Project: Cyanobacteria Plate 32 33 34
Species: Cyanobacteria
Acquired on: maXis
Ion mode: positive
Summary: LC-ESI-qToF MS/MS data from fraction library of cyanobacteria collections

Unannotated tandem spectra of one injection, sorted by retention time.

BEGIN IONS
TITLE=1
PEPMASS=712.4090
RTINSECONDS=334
186.112 27
187.117 5
196.133 100
197.137 15
325.247 5
353.243 8
354.244 5
508.336 81
509.342 28
510.342 8
END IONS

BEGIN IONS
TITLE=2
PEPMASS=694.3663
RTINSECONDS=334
152.067 10
164.107 24
260.165 10
288.158 8
343.160 6
417.238 6
439.219 21
440.225 6
568.297 6
694.365 100
END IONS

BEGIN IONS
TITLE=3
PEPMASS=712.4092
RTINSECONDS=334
186.112 31
196.133 100
197.136 12
210.148 4
325.249 7
353.243 8
381.236 7
508.338 82
509.341 20
510.341 6
END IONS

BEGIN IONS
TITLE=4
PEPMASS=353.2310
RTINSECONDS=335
100.114 12
140.107 23
177.124 58
186.113 33
188.052 66
196.133 100
205.081 27
263.197 10
325.245 12
353.232 14
END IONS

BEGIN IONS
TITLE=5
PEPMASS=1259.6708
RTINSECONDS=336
255.168 4
641.329 100
641.427 3
642.334 44
643.334 11
END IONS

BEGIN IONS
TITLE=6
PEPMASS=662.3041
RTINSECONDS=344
205.096 7
286.116 16
287.116 5
302.151 5
330.141 7
438.185 11
444.207 5
537.255 16
565.257 7
662.305 100
END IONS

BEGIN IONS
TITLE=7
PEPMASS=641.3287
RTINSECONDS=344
158.072 23
186.068 17
197.128 13
201.090 100
444.202 16
445.201 11
515.273 15
543.269 12
544.275 16
641.332 27
END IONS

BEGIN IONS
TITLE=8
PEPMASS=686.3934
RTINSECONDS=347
114.091 16
142.087 49
151.036 18
210.148 19
242.138 56
299.234 10
353.229 14
355.222 37
482.322 100
483.323 31
END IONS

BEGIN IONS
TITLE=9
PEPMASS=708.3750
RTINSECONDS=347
173.016 7
192.136 6
196.134 16
207.108 8
313.272 8
375.213 28
508.339 14
549.283 14
550.285 9
708.372 100
END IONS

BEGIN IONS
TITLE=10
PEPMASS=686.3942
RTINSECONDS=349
114.091 13
142.087 41
210.149 10
242.138 37
243.142 6
355.223 32
356.226 5
482.323 100
483.325 28
484.327 4
END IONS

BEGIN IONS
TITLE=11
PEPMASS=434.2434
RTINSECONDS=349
336.169 15
337.172 3
338.163 4
354.229 2
434.243 100
END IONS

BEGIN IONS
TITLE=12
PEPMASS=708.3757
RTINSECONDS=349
168.141 2
182.077 2
188.053 2
192.134 3
196.132 5
295.160 2
549.286 15
550.287 2
551.277 2
708.375 100
END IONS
